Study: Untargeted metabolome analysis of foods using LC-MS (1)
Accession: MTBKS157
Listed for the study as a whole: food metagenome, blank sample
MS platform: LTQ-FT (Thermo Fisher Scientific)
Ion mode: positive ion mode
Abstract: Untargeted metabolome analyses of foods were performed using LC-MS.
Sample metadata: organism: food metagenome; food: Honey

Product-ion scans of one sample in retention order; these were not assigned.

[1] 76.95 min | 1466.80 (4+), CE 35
5-20% | 1908.109 / 1839.060 / 1969.222 / 1894.573 / 1993.511 / 1933.715 / 1981.499
>20% | 1885.655 / 1943.722 / 1964.838 / 1999.838 / 1948.628 / 1972.535 / 1930.587 / 1870.504 / 1992.134 / 1986.549 / 1874.680

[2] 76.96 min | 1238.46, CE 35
>20% | 1153.044 / 1087.083

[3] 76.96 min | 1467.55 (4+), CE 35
5-20% | 1993.105 / 1889.655 / 1930.424 / 1928.976 / 1869.652 / 1998.310 / 1913.098 / 1881.163 / 1936.074
>20% | 1947.330 / 1954.543 / 1996.606 / 1874.018 / 1916.677 / 1985.518 / 1887.538 / 1944.687 / 1956.783

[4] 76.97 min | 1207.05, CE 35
<5% | 1071.040 / 1189.132 / 1083.021 / 1142.296 / 1058.859 / 1181.122 / 1009.254 / 1149.807 / 1159.884 / 1179.257 / 1008.264 / 1178.100 / 1065.304
5-20% | 1184.766 / 1182.731
>20% | 1188.347 / 1158.924

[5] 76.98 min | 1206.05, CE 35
5-20% | 1943.997 / 1950.958 / 1945.622 / 1996.400 / 1970.685 / 1975.838 / 1966.521 / 1999.708 / 1980.177 / 1976.565 / 1936.959 / 1799.243
>20% | 1997.113 / 1969.359 / 1908.652 / 1953.377 / 1957.742 / 1916.996

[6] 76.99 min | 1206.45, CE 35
5-20% | 1076.530 / 598.583 / 1154.699 / 1188.577 / 1182.368
>20% | 1187.868 / 1158.509 / 1184.608 / 1082.348

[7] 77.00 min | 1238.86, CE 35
>20% | 1220.469 / 1191.513 / 1216.749 / 1136.938 / 1042.296

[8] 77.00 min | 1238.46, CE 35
>20% | 1220.175 / 1187.128

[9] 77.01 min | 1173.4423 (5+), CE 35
5-20% | 1882.928 / 1407.611 / 1970.953 / 1126.108 / 1985.698 / 1998.037 / 1865.545 / 1863.444 / 1990.526 / 1886.069 / 1914.992 / 1894.250
>20% | 1981.375 / 1993.713 / 1960.484 / 1913.726 / 1155.576 / 1947.664

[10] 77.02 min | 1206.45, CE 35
5-20% | 1184.302 / 1002.599 / 1076.412 / 947.895 / 1188.941
>20% | 1187.966 / 1158.704

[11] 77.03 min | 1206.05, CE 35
>20% | 1187.865 / 1076.311 / 1158.228

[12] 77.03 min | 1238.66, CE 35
>20% | 1149.014 / 1060.156

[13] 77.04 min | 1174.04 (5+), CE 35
5-20% | 1981.392 / 1984.734 / 1992.689 / 1977.913 / 1994.811 / 1966.329 / 1976.173 / 1999.872
>20% | 1964.316 / 1956.953 / 1995.877 / 1155.693 / 1407.468 / 1792.135 / 1979.668 / 1982.224 / 1126.010 / 1914.264

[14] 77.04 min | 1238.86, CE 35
>20% | 1148.690 / 1031.949 / 1068.194 / 1192.856 / 1130.639

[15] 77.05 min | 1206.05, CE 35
>20% | 1187.619 / 1188.233 / 1145.750 / 967.118 / 695.379

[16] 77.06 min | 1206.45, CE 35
5-20% | 1158.480 / 1076.588 / 1182.452 / 1155.079
>20% | 1187.871 / 1184.432

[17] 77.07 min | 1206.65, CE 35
<5% | 971.006 / 1076.517 / 1070.683 / 1007.995 / 1162.882 / 1145.440
5-20% | 1158.749 / 1189.123 / 1082.480 / 1182.785 / 1064.420 / 1184.589 / 1190.090
>20% | 1188.033

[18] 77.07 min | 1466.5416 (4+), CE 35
<5% | 1931.684 / 1833.302
5-20% | 1945.281 / 1993.302 / 1997.623 / 1975.921 / 1999.587 / 1972.335 / 1879.347 / 1914.793 / 1986.561
>20% | 1975.117 / 1951.325 / 1973.164 / 1977.845 / 1938.589 / 1954.241 / 1937.875

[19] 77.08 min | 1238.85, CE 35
>20% | 1050.635

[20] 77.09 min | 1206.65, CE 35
<5% | 1070.410
5-20% | 1076.626 / 1182.629 / 1154.810 / 1002.340 / 996.155 / 1189.203 / 1053.414 / 1146.401
>20% | 1188.061 / 1158.660 / 1184.445

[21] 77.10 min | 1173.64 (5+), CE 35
5-20% | 1994.428 / 1987.032 / 1999.022 / 1990.659 / 1945.731 / 1976.151 / 1993.722 / 1942.535 / 1956.494 / 1982.727 / 1941.454 / 1768.510
>20% | 1989.704 / 1965.673 / 1989.031 / 1887.602 / 1986.316 / 1909.426

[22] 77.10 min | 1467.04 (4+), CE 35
<5% | 1914.438 / 1843.850 / 1999.843 / 1936.370 / 1954.348 / 1863.589
5-20% | 1989.386 / 1961.731 / 1891.394 / 1899.166 / 1986.873 / 1882.582 / 1857.235
>20% | 1984.599 / 1940.994 / 1865.102 / 1942.077 / 1988.534

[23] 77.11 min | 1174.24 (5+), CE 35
5-20% | 1992.830 / 1932.620 / 1899.619 / 1999.809 / 1989.832 / 1831.178 / 1279.563
>20% | 1155.627 / 1991.663 / 1407.646 / 1970.507 / 1924.823 / 1307.760 / 1887.128 / 1126.305 / 1985.563 / 1957.035 / 1965.783

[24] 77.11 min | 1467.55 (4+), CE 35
5-20% | 1999.024 / 1726.955 / 1952.553 / 1972.398 / 1969.713 / 1906.804 / 1951.723
>20% | 1971.169 / 1992.796 / 1992.051 / 1990.654 / 1848.462 / 1841.361 / 1939.596 / 1981.153 / 1979.759 / 1934.230 / 1852.584

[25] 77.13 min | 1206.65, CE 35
<5% | 1170.444 / 1151.124 / 1180.990 / 1047.528
5-20% | 1082.580 / 1008.245 / 1076.447 / 1182.455 / 1184.587 / 1119.195
>20% | 1188.050 / 1158.601

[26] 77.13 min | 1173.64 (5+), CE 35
5-20% | 1985.414 / 1909.090 / 1972.385 / 1980.916 / 1948.112 / 1936.838 / 1880.091 / 1991.472 / 1924.529 / 1821.553 / 1974.544
>20% | 1996.440 / 1925.166 / 1922.707 / 1953.183 / 1997.628 / 1900.769 / 1945.342

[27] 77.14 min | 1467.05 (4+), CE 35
<5% | 1978.829 / 1900.314 / 1961.357 / 1898.342 / 1860.316 / 1993.532 / 1994.548 / 1935.735 / 1947.186
5-20% | 1976.255 / 1924.348 / 1917.946 / 1974.295 / 1931.476 / 1998.262 / 1968.194 / 1904.675
>20% | 1969.682

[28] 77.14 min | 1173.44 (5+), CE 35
<5% | 1867.531 / 1836.844 / 1974.049
5-20% | 1985.632 / 1988.589 / 1987.047 / 1958.286 / 1886.483 / 1959.099 / 1992.244 / 1964.189 / 1899.170 / 1984.164 / 1998.952
>20% | 1956.016 / 1998.252 / 1928.779 / 1945.202

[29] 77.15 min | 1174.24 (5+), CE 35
5-20% | 1279.645 / 1952.175 / 1951.267 / 1126.298 / 1028.685 / 1995.742 / 1956.236
>20% | 1896.087 / 1915.349 / 1155.698 / 1407.650 / 1935.886 / 1970.355 / 1989.579 / 1881.143 / 1948.272 / 1986.000 / 1984.439

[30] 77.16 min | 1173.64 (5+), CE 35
5-20% | 1990.330 / 1844.265 / 1997.275 / 1911.022 / 1968.401 / 1902.682 / 1932.322 / 1950.998 / 1899.946 / 1407.303 / 1964.632 / 1946.648
>20% | 1994.582 / 1986.212 / 1969.912 / 1841.337 / 1908.605 / 1979.909

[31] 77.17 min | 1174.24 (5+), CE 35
5-20% | 1987.078 / 1150.085 / 1354.128 / 1996.526
>20% | 1155.661 / 1972.786 / 1941.196 / 1407.510 / 1921.927 / 1126.300 / 1979.458 / 1997.588 / 1922.700 / 1980.527 / 1251.304 / 1307.551 / 1965.517 / 1978.242

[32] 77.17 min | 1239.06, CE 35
>20% | 1220.513 / 1216.732 / 1191.191 / 1062.342 / 1107.734 / 1152.966 / 1077.786 / 1221.158 / 898.617

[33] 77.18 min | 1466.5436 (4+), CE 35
5-20% | 1963.752 / 1996.027 / 1999.881 / 1899.740 / 1950.712 / 1990.689 / 1982.212 / 1625.388 / 1993.763 / 1978.917 / 1937.914
>20% | 1998.673 / 1815.940 / 1935.250 / 1992.693 / 1861.530 / 1958.552 / 1983.372

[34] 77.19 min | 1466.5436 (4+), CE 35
5-20% | 1917.066 / 1931.277 / 1962.515 / 1901.069 / 1995.650 / 1928.224 / 1997.460 / 1923.417 / 1984.366 / 1955.699 / 1971.822 / 1839.541 / 1964.292 / 1888.509
>20% | 1925.510 / 1986.364 / 1996.448 / 1982.677

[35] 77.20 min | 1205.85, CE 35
>20% | 964.286

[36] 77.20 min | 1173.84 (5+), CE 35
5-20% | 1979.866 / 1994.202 / 1866.000 / 1946.206 / 1407.220 / 1985.583 / 1872.899 / 1948.763 / 1974.738 / 1931.615 / 1956.132
>20% | 1991.386 / 1976.740 / 1968.479 / 1917.627 / 1920.328 / 1927.113 / 1987.573

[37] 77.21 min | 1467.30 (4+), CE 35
5-20% | 1973.664 / 1964.419 / 1960.974 / 1987.581 / 1741.726 / 1999.367
>20% | 1968.661 / 1832.764 / 1958.256 / 1984.606 / 1772.203 / 1945.542 / 1991.311 / 1975.937 / 1918.178 / 1963.195 / 1954.079 / 1971.289

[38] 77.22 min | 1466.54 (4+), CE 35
5-20% | 1996.994 / 1966.880 / 1985.687 / 1959.459 / 1909.686 / 1955.764 / 1862.039 / 1975.083 / 1912.209 / 1961.983 / 1994.835 / 1945.034
>20% | 1979.506 / 1980.397 / 1965.777 / 1976.036 / 1983.156 / 1968.439

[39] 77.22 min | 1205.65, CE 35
>20% | 1003.781

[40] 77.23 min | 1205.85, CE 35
>20% | 846.357

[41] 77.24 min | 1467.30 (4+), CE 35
<5% | 1997.843 / 1905.827 / 1972.749 / 1910.591 / 1962.883
5-20% | 1999.786 / 1973.736 / 1976.546 / 1996.916 / 1864.124 / 1923.475 / 1981.590 / 1984.129
>20% | 1956.395 / 1952.454 / 1995.154 / 1959.085 / 1891.193

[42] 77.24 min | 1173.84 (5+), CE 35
5-20% | 1929.753 / 1407.393 / 1986.322 / 1955.343 / 1972.844 / 1988.945 / 1307.509 / 1997.748 / 1953.405 / 1999.805
>20% | 1994.685 / 1921.990 / 1947.251 / 1155.712 / 1956.961 / 1946.243 / 1886.428 / 1842.488

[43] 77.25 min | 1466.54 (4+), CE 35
5-20% | 1995.032
>20% | 1958.855 / 1998.855 / 1949.798 / 1989.254 / 1990.016 / 1927.214 / 1970.522 / 1948.318 / 1985.865 / 1988.163 / 1978.785 / 1937.477 / 1981.055 / 1690.319 / 1902.206 / 1942.027 / 1996.997

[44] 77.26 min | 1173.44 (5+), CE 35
5-20% | 1968.741 / 1930.801 / 1981.238 / 1949.233 / 1919.053 / 1977.152 / 1987.748 / 1939.855 / 1997.064 / 1936.269 / 1921.053
>20% | 1998.286 / 1946.766 / 1939.202 / 1945.731 / 1911.750 / 1980.305 / 1920.160

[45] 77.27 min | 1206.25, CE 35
>20% | 1187.955 / 1158.326 / 1181.038

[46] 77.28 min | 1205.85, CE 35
>20% | 942.352

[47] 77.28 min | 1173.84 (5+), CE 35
5-20% | 1917.315 / 1988.654 / 1307.550 / 1907.966
>20% | 1971.875 / 1965.062 / 1981.500 / 1407.399 / 1982.674 / 1996.179 / 1973.445 / 1963.420 / 1893.966 / 1960.448 / 1984.487 / 1155.510 / 1950.131 / 1951.942

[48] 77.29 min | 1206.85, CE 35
<5% | 1047.046 / 1058.587
5-20% | 1184.618 / 1064.626 / 1076.919 / 918.957 / 980.859 / 1008.388
>20% | 1188.222 / 1158.836 / 1182.656

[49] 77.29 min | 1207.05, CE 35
<5% | 1014.660 / 1190.284
5-20% | 1184.825 / 1182.906 / 1076.474 / 1155.611 / 1071.087
>20% | 1188.350 / 1159.074

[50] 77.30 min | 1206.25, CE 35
>20% | 1078.454 / 1187.970

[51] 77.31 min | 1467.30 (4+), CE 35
5-20% | 1977.592 / 1990.482 / 1944.838 / 1953.236 / 1987.653 / 1882.386 / 1996.456 / 1894.969 / 1949.956
>20% | 1959.496 / 1993.533 / 1975.415 / 1989.626 / 1972.620 / 1932.817 / 1796.329 / 1961.237 / 1982.733

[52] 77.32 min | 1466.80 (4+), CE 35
5-20% | 1700.964 / 1996.714 / 1905.166 / 1990.160 / 1991.129 / 1992.743 / 1853.191 / 1988.196 / 1933.036 / 1941.561 / 1976.020 / 1974.197 / 1945.654 / 1757.887
>20% | 1991.990 / 1993.839 / 1826.579 / 1968.528

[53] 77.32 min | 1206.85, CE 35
<5% | 970.765 / 1014.829 / 1170.366
5-20% | 1182.541 / 1184.751 / 1155.407 / 1076.623 / 1070.419 / 1008.407
>20% | 1188.193 / 1158.818

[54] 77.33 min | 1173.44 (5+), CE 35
<5% | 1889.106 / 1903.865 / 1979.716 / 1934.304 / 1976.938 / 1884.655 / 1899.417 / 1999.000 / 1939.737 / 1982.745 / 1931.955
5-20% | 1966.631 / 1994.953 / 1865.282 / 1973.174 / 1984.872 / 1979.098
>20% | 1972.369

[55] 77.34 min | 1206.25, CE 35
5-20% | 1047.417 / 1184.182 / 1076.719 / 1182.313 / 1035.147
>20% | 1187.872 / 1158.682

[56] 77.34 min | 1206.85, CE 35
<5% | 1190.175 / 1076.484 / 1064.203 / 1058.447
5-20% | 1182.548 / 1155.222 / 1184.681 / 1189.277 / 1014.257 / 1049.442
>20% | 1188.154 / 1158.760

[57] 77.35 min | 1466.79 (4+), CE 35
5-20% | 1945.791 / 1960.286 / 1867.871 / 1975.721 / 1998.914 / 1953.218 / 1973.489
>20% | 1998.139 / 1990.831 / 1985.869 / 1860.306 / 1996.535 / 1922.908 / 1952.238 / 1995.126 / 1989.828 / 1938.036 / 1921.365

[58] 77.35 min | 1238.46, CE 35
>20% | 1201.925 / 938.418 / 965.327

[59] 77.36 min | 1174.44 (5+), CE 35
5-20% | 1876.046 / 1911.083 / 1998.605 / 1354.464 / 1928.069 / 1028.505 / 1403.375
>20% | 1155.767 / 1407.739 / 1997.650 / 1870.275 / 1930.050 / 1279.827 / 1994.740 / 1993.783 / 1307.859 / 1977.414 / 1126.307

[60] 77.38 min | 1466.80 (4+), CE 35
5-20% | 1990.005 / 1982.229 / 1856.744 / 1995.788 / 1915.074 / 1969.975 / 1978.116 / 1994.739 / 1978.774 / 1925.747 / 1996.772 / 1893.994 / 1936.887 / 1982.984 / 1771.064
>20% | 1903.328 / 1987.244 / 1988.063

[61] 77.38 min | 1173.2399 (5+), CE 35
<5% | 1028.461 / 1982.260 / 1841.826
5-20% | 1964.969 / 1948.878 / 1972.604 / 1407.461 / 1155.578 / 1983.367 / 1994.625 / 1149.748 / 1126.192 / 1719.363
>20% | 1998.224 / 1986.729 / 1980.870 / 1979.181 / 1860.048

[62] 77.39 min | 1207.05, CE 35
<5% | 1047.992 / 1070.811 / 1155.458 / 1189.551 / 1008.500
5-20% | 1184.715 / 1182.776 / 1083.036 / 1076.523
>20% | 1188.407 / 1158.977

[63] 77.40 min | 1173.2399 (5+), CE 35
5-20% | 1251.459 / 1994.829 / 1150.224 / 1985.451 / 1152.146 / 1828.364 / 1403.142 / 1279.681 / 1981.265 / 1354.589 / 1790.499
>20% | 1155.884 / 1407.867 / 1988.414 / 1307.925 / 1856.330 / 1126.334 / 1949.545

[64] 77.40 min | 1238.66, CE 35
>20% | 1169.773

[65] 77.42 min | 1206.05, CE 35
>20% | 1187.817 / 1082.207 / 1048.098 / 1095.567 / 997.506 / 1075.513

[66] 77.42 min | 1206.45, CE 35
5-20% | 1184.218 / 1082.505
>20% | 1187.970 / 1158.659 / 1008.450 / 1146.226 / 1155.091 / 1182.399

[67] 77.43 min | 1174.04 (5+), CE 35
5-20% | 1868.693 / 1307.803 / 1152.113 / 1945.678 / 1989.351 / 1279.625 / 1980.063 / 1914.080
>20% | 1990.764 / 1814.746 / 1155.554 / 1407.588 / 1996.663 / 1978.453 / 1950.026 / 1991.980 / 1971.263 / 1999.110

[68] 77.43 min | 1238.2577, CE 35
>20% | 1187.207 / 1178.988

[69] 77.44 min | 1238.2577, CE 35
5-20% | 1131.329
>20% | 1220.486 / 1136.616 / 1180.744 / 994.757

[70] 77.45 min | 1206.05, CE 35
>20% | 1113.944 / 986.264 / 1187.871 / 1094.278

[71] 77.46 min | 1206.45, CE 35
>20% | 1187.927 / 1158.737 / 1047.446 / 1073.627 / 1082.700 / 1159.502

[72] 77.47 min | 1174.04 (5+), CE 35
5-20% | 1757.411 / 1125.977 / 1980.717 / 1972.732 / 1908.986 / 1882.314 / 1996.931 / 1307.648 / 1279.394 / 1983.064 / 1152.292 / 1149.953 / 1408.385
>20% | 1921.650 / 1155.481 / 1851.557 / 1407.447 / 1998.487

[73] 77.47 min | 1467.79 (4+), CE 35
5-20% | 1884.235
>20% | 1962.036 / 1965.768 / 1919.700 / 1948.151 / 1942.907 / 1848.556 / 1989.394 / 1922.021 / 1805.370 / 1970.684 / 1972.752 / 1918.151 / 1992.943 / 1979.979 / 1985.446 / 1958.622 / 1978.774

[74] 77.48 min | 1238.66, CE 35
>20% | 1220.258 / 1187.272 / 970.927
